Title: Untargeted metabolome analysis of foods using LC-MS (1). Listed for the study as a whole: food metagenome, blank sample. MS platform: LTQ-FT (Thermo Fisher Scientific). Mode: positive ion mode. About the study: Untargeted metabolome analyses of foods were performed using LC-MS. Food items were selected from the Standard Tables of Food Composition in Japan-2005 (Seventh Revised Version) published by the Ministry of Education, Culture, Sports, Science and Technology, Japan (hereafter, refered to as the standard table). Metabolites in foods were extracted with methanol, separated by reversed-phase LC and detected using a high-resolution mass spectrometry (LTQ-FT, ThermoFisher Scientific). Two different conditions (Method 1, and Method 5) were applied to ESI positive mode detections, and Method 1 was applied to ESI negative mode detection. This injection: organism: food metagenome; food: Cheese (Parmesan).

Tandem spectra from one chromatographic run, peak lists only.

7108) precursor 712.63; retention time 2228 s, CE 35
mz <- c(611.48, 692.64, 695.41, 699.08, 702.16, 704.45)
intensity <- c(23, 28, 22, 54, 100, 24)

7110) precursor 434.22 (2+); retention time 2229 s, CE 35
mz <- c(263.12, 264.14, 312.86, 318.18, 321.37, 337.24, 355.40, 360.86, 400.29, 411.49, 425.48, 450.44, 468.30, 513.31, 577.47, 587.41, 605.38, 606.41, 720.43)
intensity <- c(40, 3, 7, 2, 20, 3, 3, 18, 2, 18, 18, 3, 3, 7, 5, 3, 100, 26, 5)

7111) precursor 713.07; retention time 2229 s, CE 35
mz <- c(612.05, 655.49, 689.86, 692.44, 698.03, 699.02, 702.13)
intensity <- c(27, 49, 32, 27, 25, 41, 100)

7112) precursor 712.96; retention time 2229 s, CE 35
mz <- c(695.44, 702.25)
intensity <- c(32, 100)

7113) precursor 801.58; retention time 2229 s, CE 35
mz <- c(699.28, 776.06, 777.96, 783.83, 785.99, 790.37)
intensity <- c(68, 64, 100, 65, 73, 84)

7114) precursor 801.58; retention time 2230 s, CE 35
mz <- c(701.66, 720.31, 739.09, 744.38, 762.95, 776.26, 778.08, 781.27, 784.17, 785.94, 791.73, 792.53)
intensity <- c(47, 46, 63, 54, 48, 44, 47, 100, 53, 53, 48, 59)

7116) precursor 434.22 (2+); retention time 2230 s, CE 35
mz <- c(263.15, 264.19, 312.87, 318.14, 321.37, 351.77, 355.34, 360.91, 379.20, 400.33, 411.52, 425.48, 450.25, 468.25, 513.30, 577.40, 578.56, 587.49, 605.40, 606.38, 720.51, 721.42)
intensity <- c(40, 5, 6, 2, 21, 4, 4, 17, 4, 2, 16, 20, 2, 3, 5, 5, 2, 2, 100, 24, 6, 3)

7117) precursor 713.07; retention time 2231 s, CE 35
mz <- c(523.14, 583.68, 657.48, 692.66, 702.09, 702.93, 704.34)
intensity <- c(34, 59, 59, 35, 100, 55, 79)

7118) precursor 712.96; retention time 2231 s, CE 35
mz <- c(584.09, 611.72, 693.01, 698.98, 701.58, 702.28)
intensity <- c(40, 44, 34, 96, 100, 98)

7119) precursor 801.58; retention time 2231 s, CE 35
mz <- c(692.47, 714.35, 738.44, 755.81, 773.53, 778.03, 778.88, 781.15, 782.18, 783.93)
intensity <- c(47, 39, 63, 46, 48, 99, 42, 72, 38, 100)

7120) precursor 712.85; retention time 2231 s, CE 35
mz <- c(583.89, 687.76, 690.51, 692.69, 698.21, 702.07)
intensity <- c(99, 54, 56, 93, 43, 100)

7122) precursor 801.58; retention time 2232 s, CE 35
mz <- c(720.23, 735.98, 738.64, 777.68, 779.96, 781.27, 784.70, 786.48, 790.04, 791.29)
intensity <- c(50, 52, 95, 68, 65, 100, 56, 62, 99, 66)

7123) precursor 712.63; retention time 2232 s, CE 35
mz <- c(579.38, 583.76, 677.77, 692.52, 699.14, 701.81, 702.43)
intensity <- c(28, 46, 29, 26, 100, 40, 29)

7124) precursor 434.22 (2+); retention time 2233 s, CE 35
mz <- c(263.13, 264.17, 312.88, 321.28, 321.94, 337.27, 352.00, 355.31, 360.87, 369.97, 379.39, 400.30, 411.49, 425.48, 426.38, 450.38, 513.37, 577.45, 587.50, 605.39, 606.44, 607.42, 720.48, 721.41)
intensity <- c(40, 4, 7, 17, 7, 3, 4, 2, 15, 2, 2, 2, 18, 20, 2, 3, 4, 3, 2, 100, 31, 5, 5, 2)

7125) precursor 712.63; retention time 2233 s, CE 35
mz <- c(583.86, 692.40, 698.95, 699.94, 702.16)
intensity <- c(64, 60, 100, 93, 99)

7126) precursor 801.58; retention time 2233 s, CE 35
mz <- c(702.17, 732.58, 738.23, 746.86, 765.20, 778.06, 781.15, 784.48, 788.23)
intensity <- c(99, 90, 76, 76, 72, 77, 100, 77, 95)

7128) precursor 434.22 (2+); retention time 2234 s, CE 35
mz <- c(263.13, 264.23, 312.96, 321.41, 351.90, 355.34, 361.02, 400.34, 411.47, 425.29, 425.98, 513.43, 577.40, 587.40, 605.41, 606.38, 607.45, 720.39)
intensity <- c(45, 8, 6, 21, 4, 3, 12, 3, 18, 14, 7, 6, 4, 3, 100, 35, 5, 5)

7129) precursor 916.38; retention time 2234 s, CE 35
mz <- c(842.29, 847.91, 859.91, 881.10, 892.13, 892.92, 895.79, 898.20, 900.12, 902.95)
intensity <- c(28, 26, 18, 42, 33, 58, 22, 32, 25, 100)

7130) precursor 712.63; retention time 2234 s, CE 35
mz <- c(583.80, 692.55, 698.72, 699.40, 700.94, 701.97, 702.66)
intensity <- c(87, 83, 57, 100, 91, 79, 54)

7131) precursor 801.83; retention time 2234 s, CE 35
mz <- c(747.01, 756.29, 771.12, 773.39, 777.81, 781.08, 781.77, 783.77, 792.17)
intensity <- c(68, 64, 86, 67, 66, 63, 100, 93, 64)

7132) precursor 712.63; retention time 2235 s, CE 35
mz <- c(583.80, 687.36, 699.50, 701.85, 702.69)
intensity <- c(67, 40, 100, 90, 45)

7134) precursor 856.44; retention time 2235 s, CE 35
mz <- c(397.26, 496.33, 593.36, 610.45, 643.43, 692.37, 709.45)
intensity <- c(3, 6, 3, 11, 100, 5, 19)

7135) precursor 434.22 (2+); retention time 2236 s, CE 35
mz <- c(263.13, 264.11, 312.70, 321.42, 337.21, 351.88, 355.15, 355.87, 360.78, 361.48, 411.51, 425.54, 426.48, 450.55, 468.35, 513.39, 577.43, 587.36, 605.43, 606.36, 607.43, 720.48, 721.41)
intensity <- c(42, 7, 4, 25, 4, 4, 3, 3, 12, 4, 19, 17, 4, 2, 3, 6, 5, 2, 100, 27, 7, 6, 3)

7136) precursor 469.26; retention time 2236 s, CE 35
mz <- c(157.10, 217.18, 245.10, 259.22, 276.30, 287.23, 304.23, 305.31, 313.27, 322.30, 410.40, 433.38, 447.28, 451.67, 452.32, 453.39)
intensity <- c(8, 3, 6, 12, 13, 14, 48, 9, 4, 35, 3, 11, 4, 17, 100, 3)

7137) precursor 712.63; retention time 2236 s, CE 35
mz <- c(583.83, 692.68, 695.79, 699.11, 701.38, 702.18)
intensity <- c(56, 50, 32, 100, 32, 86)

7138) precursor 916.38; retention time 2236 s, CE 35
mz <- c(858.88, 861.64, 879.93, 881.09, 883.69, 885.57, 888.25, 892.61, 895.69, 898.12, 899.74, 902.88)
intensity <- c(26, 25, 30, 26, 58, 23, 23, 100, 76, 22, 29, 59)

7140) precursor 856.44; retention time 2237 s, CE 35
mz <- c(397.25, 496.28, 593.39, 610.38, 643.36, 692.49, 709.40)
intensity <- c(3, 5, 3, 11, 100, 5, 19)

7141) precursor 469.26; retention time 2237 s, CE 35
mz <- c(157.02, 217.18, 244.87, 259.20, 276.32, 287.23, 304.20, 305.19, 313.22, 322.18, 410.31, 433.44, 451.49, 452.32)
intensity <- c(9, 2, 7, 13, 10, 13, 57, 9, 3, 43, 4, 15, 13, 100)

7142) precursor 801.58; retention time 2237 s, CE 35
mz <- c(728.77, 735.21, 762.64, 771.37, 773.54, 778.97, 781.26, 783.78, 786.45, 788.55, 791.70)
intensity <- c(49, 53, 47, 49, 55, 39, 98, 100, 51, 52, 49)

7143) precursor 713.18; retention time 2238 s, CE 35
mz <- c(583.75, 671.86, 692.37, 699.09, 700.09, 702.04)
intensity <- c(81, 45, 78, 99, 43, 100)
